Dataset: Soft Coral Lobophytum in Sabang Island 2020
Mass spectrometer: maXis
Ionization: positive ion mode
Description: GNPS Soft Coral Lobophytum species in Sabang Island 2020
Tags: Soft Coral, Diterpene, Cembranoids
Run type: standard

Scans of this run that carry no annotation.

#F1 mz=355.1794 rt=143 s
93.0393	6
105.0391	4
119.0563	12
120.0617	5
121.0309	4
127.0137	4
131.0575	16
133.0755	7
135.0559	6
145.0760	9
147.0923	5
153.0676	5
157.0748	10
159.0946	6
161.0747	8
163.0884	6
175.1237	5
283.1559	4
353.1640	18
355.1787	100

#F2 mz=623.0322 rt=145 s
289.9310	6
331.9445	8
351.9509	5
393.9624	15
413.9714	11
415.9673	9
455.9828	15
457.9801	7
475.9897	17
477.9855	29
540.0039	78
541.0060	9
558.0162	25
623.0316	100

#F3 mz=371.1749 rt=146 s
145.0746	11
147.0534	9
149.0332	13
149.0690	7
173.0351	87
174.0401	11
187.0560	8
188.0602	10
189.0673	18
191.0480	7
201.0677	12
227.0878	8
229.1090	9
257.0993	84
258.1031	17
271.1157	14
295.1535	7
309.1709	9
311.1504	14
313.1325	35
339.1459	18
343.1845	8
353.1616	11
354.1692	21
355.1711	11
369.1589	34
369.1933	14
371.1756	100

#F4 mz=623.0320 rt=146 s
289.9295	4
331.9438	8
351.9517	6
393.9633	15
413.9704	10
415.9671	10
455.9837	15
457.9802	4
475.9902	16
477.9861	27
478.9845	4
540.0040	73
541.0066	7
558.0153	23
623.0320	100

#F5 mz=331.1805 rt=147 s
91.0222	47
93.0377	44
95.0159	38
105.0396	62
107.0550	44
119.0571	98
121.0355	48
121.0725	37
131.0585	66
133.0750	62
135.0538	88
143.0596	57
145.0762	69
147.0545	67
149.0721	71
157.0771	65
159.0582	36
159.0948	49
161.0730	90
163.0518	36
163.0881	41
169.0772	47
171.0946	38
173.0737	68
177.0697	100
189.0711	38
197.1132	43
201.1073	47

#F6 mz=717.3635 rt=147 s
173.0352	7
189.0685	8
257.0998	16
271.1160	5
300.1210	6
301.1284	3
339.1457	13
341.1629	3
353.1642	26
354.1694	12
355.1776	6
369.1586	67
370.1660	83
371.1742	100
372.1775	15
373.1890	20
387.1701	7
403.1983	4
647.3232	9
717.3633	9

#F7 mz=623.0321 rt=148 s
289.9321	4
331.9439	8
351.9513	5
393.9637	14
413.9695	8
415.9665	9
455.9837	13
457.9794	4
475.9908	17
477.9858	26
540.0038	80
541.0060	8
558.0154	25
623.0323	100

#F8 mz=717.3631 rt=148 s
173.0344	7
189.0667	10
257.1014	6
271.1185	4
300.1188	4
313.1309	3
325.1324	11
339.1476	9
340.1526	4
353.1647	17
354.1711	10
355.1774	9
357.1910	6
369.1583	91
370.1644	73
371.1744	100
372.1781	19
373.1916	24
385.1530	6
385.1910	4
387.1727	7
389.1848	5
403.2029	4
647.3240	4
648.3290	3
715.3840	3
717.3609	11

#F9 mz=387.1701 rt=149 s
107.0545	14
177.0719	9
188.0245	22
189.0330	9
189.0682	13
203.0494	37
203.0861	21
257.0994	10
287.1118	17
289.1243	12
301.1328	13
325.1305	70
325.2021	19
326.1341	20
339.1471	22
341.1615	16
353.1303	11
353.1650	30
354.1679	11
355.1412	9
355.1796	15
357.1528	10
369.1563	15
370.1640	16
371.1761	25
385.1536	27
385.1897	46
387.1714	100

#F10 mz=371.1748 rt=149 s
173.0359	12
175.0880	4
213.0719	4
257.1011	5
325.1305	100
326.1334	21
339.1460	11
340.1487	3
353.1641	5
354.1685	3
369.1574	13
369.1907	4
371.1742	47

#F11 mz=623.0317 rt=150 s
287.9348	3
289.9314	3
331.9433	8
351.9509	5
353.9468	3
393.9630	13
413.9701	9
415.9675	10
455.9833	13
457.9805	5
475.9895	17
477.9844	27
540.0043	73
541.0059	9
558.0156	24
623.0322	100

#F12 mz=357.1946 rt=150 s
81.0345	5
95.0141	5
106.0426	4
107.0561	6
119.0532	5
123.0116	6
133.0746	6
134.9854	7
135.0545	7
137.0703	5
145.0749	11
149.0694	5
156.0689	6
157.0747	6
159.0607	6
161.0282	5
173.0757	8
177.0664	6
188.0630	6
196.0618	5
269.1681	5
340.1898	5
355.1806	42
355.2141	25
357.1954	100

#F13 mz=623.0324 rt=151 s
269.9230	3
289.9311	5
331.9438	8
351.9512	6
353.9464	4
393.9635	19
413.9699	10
415.9670	11
455.9836	15
457.9783	5
475.9896	18
477.9859	29
478.9861	4
540.0044	77
541.0075	9
558.0157	26
623.0319	100

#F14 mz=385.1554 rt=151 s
93.0369	7
94.0418	5
107.0534	6
121.0734	7
135.0520	6
143.0624	7
187.0573	6
188.0240	45
189.0700	8
202.0336	5
203.0511	7
203.0860	22
204.0877	6
213.0775	5
257.0638	8
325.1304	100
325.2062	6
326.1339	23
327.1438	11
339.1454	22
343.1806	5
353.1227	23
353.1606	9
354.1314	5
367.1497	7
368.1493	9
369.1607	17
385.1558	30

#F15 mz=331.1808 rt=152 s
91.0205	39
93.0378	38
95.0538	36
105.0384	44
107.0557	42
119.0572	87
121.0380	42
131.0594	48
133.0740	40
135.0541	67
137.0703	33
143.0594	47
145.0748	74
147.0540	58
149.0718	100
157.0784	45
159.0937	65
161.0735	63
163.0517	35
163.0885	39
165.0682	56
169.0791	39
171.0947	48
173.0742	41
177.0705	54
187.0897	33
191.0855	37
201.1091	44

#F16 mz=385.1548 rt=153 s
93.0374	8
105.0386	8
107.0560	7
119.0557	8
131.0593	7
147.0911	8
159.0576	6
161.0714	7
165.0681	6
187.0165	9
187.0487	8
188.0237	39
189.0318	13
203.0842	27
257.0645	14
325.1309	100
325.2021	8
326.1326	20
327.1476	20
339.1438	26
353.1255	22
353.1685	11
367.1451	8
368.1527	13
369.1582	28
370.1636	11
383.1393	9
385.1577	16

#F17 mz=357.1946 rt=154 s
123.0540	6
125.0655	3
135.0543	3
139.0502	4
145.0754	5
147.0602	4
149.0718	6
159.0923	5
160.8993	3
163.0856	5
177.0671	7
211.1327	3
219.0990	4
241.1425	5
318.2356	4
337.1645	5
340.1943	3
341.1598	5
355.1797	29
355.2119	9
357.1948	100

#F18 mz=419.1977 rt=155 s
151.0489	9
191.0459	8
203.0482	8
234.0682	10
245.0607	8
245.0999	13
247.1146	9
271.0790	12
303.1101	38
317.1259	10
331.1773	10
343.1765	12
357.1952	8
359.1808	12
359.2141	9
371.1434	10
371.1750	32
373.1657	12
373.1905	19
375.1698	8
387.1724	59
388.1722	12
389.1882	18
401.1887	11
403.1989	14
417.1842	28
417.2158	31
419.1973	100

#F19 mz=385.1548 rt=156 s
95.0185	6
119.0586	7
123.0527	6
137.0343	8
143.0623	10
151.0535	17
159.0929	6
165.0682	7
188.0236	39
189.1034	9
203.0860	40
229.0674	7
257.0621	7
287.1135	13
299.1104	8
325.1313	100
325.2031	11
326.1363	24
339.1442	7
341.1677	14
353.1301	20
355.1399	7
355.1810	7
359.1860	10
367.1450	12
368.1458	8
369.1635	14
385.1548	32

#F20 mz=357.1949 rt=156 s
105.0374	3
117.0415	4
124.0570	3
131.0589	3
135.0919	3
143.0621	2
145.0357	2
147.0539	8
149.0699	2
151.0876	3
157.0795	3
158.0854	4
161.0702	4
163.0469	2
169.0804	3
177.0719	3
187.0229	2
195.0137	2
201.1081	2
229.1390	5
232.9138	3
251.1260	2
313.1709	4
337.1606	2
355.1434	6
355.1801	18
355.2161	17
357.1959	100

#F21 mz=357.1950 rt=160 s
91.0263	5
119.0547	8
123.0532	5
135.0540	11
147.0567	6
149.0688	7
165.0686	5
169.0800	5
173.0771	6
175.0491	7
184.0693	5
185.0266	6
191.0871	5
209.1106	5
215.1232	5
245.1388	6
337.1713	5
339.1834	9
341.1686	6
343.1759	6
355.1785	58
355.2138	26
357.1938	100

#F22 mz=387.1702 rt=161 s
105.0415	6
163.0513	11
173.0737	6
188.0225	9
189.0692	9
203.0463	7
215.0494	8
222.8822	8
253.9949	8
287.1133	15
325.1306	14
325.2080	9
326.1352	7
327.1523	12
327.1801	10
329.1590	7
339.1498	9
340.1540	8
353.1631	17
355.1725	14
357.1623	6
367.1786	15
369.1609	23
370.1665	10
371.1744	7
385.1626	15
385.1901	29
387.1697	100

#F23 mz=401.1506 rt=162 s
97.0343	34
109.0365	47
115.9295	42
133.9471	37
161.0349	35
203.0827	40
245.0997	71
257.0624	45
287.1172	90
313.1269	52
331.1349	52
339.1789	54
341.1307	62
341.1632	34
341.1975	49
343.1728	63
345.1581	64
353.1626	37
355.1424	38
355.1783	63
357.1573	62
357.1919	56
369.1551	100
371.1755	81
384.1423	34
387.2073	37
399.1717	39
401.1484	81

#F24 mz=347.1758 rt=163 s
93.0366	39
95.0529	32
105.0392	64
107.0566	52
119.0570	78
121.0730	46
131.0592	59
133.0744	51
135.0557	62
143.0593	32
145.0772	62
147.0546	78
149.0703	100
155.0620	32
157.0764	59
159.0553	57
161.0727	55
163.0538	37
163.0893	29
165.0677	32
169.0796	32
171.0958	40
173.0737	49
173.1081	33
175.0551	30
175.0882	60
177.0682	59
183.0947	34

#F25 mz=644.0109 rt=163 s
165.0677	7
171.0942	7
199.0903	6
229.0567	7
299.1460	8
305.0890	7
309.0799	7
315.1095	22
317.1611	100
318.1680	14
321.1345	7
325.2043	33
327.2183	25
331.1424	11
331.1831	6
339.1843	12
340.1872	7
341.1978	47
349.1813	6
355.1882	10
357.1951	7
385.1558	7
387.2175	6
391.2009	6
401.0921	6
401.1872	9
557.0443	6
644.0114	48

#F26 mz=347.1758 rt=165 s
105.0391	92
107.0552	62
119.0571	100
121.0362	68
121.0727	69
123.0521	57
131.0583	72
133.0740	59
135.0539	65
143.0599	65
145.0758	61
147.0555	50
149.0365	59
149.0710	63
157.0784	90
161.0727	89
163.0528	61
163.0886	52
165.0684	50
169.0790	57
171.0954	50
173.0737	92
175.0889	79
177.0687	51
181.0780	56
185.1115	54
195.0946	56
209.1122	88

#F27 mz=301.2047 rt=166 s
81.0351	23
91.0218	42
93.0378	74
95.0170	100
105.0394	93
107.0547	61
109.0346	36
109.0717	22
119.0569	89
121.0732	82
131.0586	46
133.0749	91
135.0530	25
135.0898	26
137.0696	24
143.0610	37
145.0759	73
147.0923	80
149.0717	65
157.0768	41
159.0563	25
159.0936	43
161.0733	72
163.0879	23
171.0961	37
175.0905	44
185.1115	23
199.1279	23

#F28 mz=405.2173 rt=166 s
123.0525	4
163.0517	4
177.0730	4
191.0886	4
261.0950	5
273.0997	4
287.1137	4
289.0918	5
305.1193	5
327.1803	12
328.1844	4
339.1524	5
343.1768	3
345.1563	46
346.1602	13
355.1789	4
357.1595	12
358.1682	5
371.1685	5
373.1902	100
374.1954	32
375.2009	6
387.1735	10
387.2081	11
388.2166	4
389.1919	5
403.2017	39
405.2172	75

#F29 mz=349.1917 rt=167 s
91.0220	39
93.0375	41
105.0397	76
107.0554	50
119.0569	86
121.0363	47
121.0728	38
131.0594	73
133.0748	74
135.0540	68
143.0600	67
145.0755	77
149.0350	45
149.0711	46
157.0775	100
159.0927	50
161.0724	58
163.0527	54
169.0795	43
171.0942	64
173.0755	38
173.1104	38
175.0899	58
177.0694	56
181.0796	41
183.0938	44
197.1124	38
209.1137	44

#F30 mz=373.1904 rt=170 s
133.0750	2
135.0561	3
145.0737	3
149.0716	3
163.0495	6
173.0380	4
188.0239	6
189.0712	2
201.0680	2
215.0882	2
257.0981	6
285.1329	3
287.1120	2
288.1201	3
301.1637	4
313.1302	19
314.1314	6
315.1437	2
327.1466	32
328.1505	5
331.1782	3
341.1619	5
353.1603	2
355.1776	9
356.1906	4
357.1895	2
371.1751	29
373.1898	100
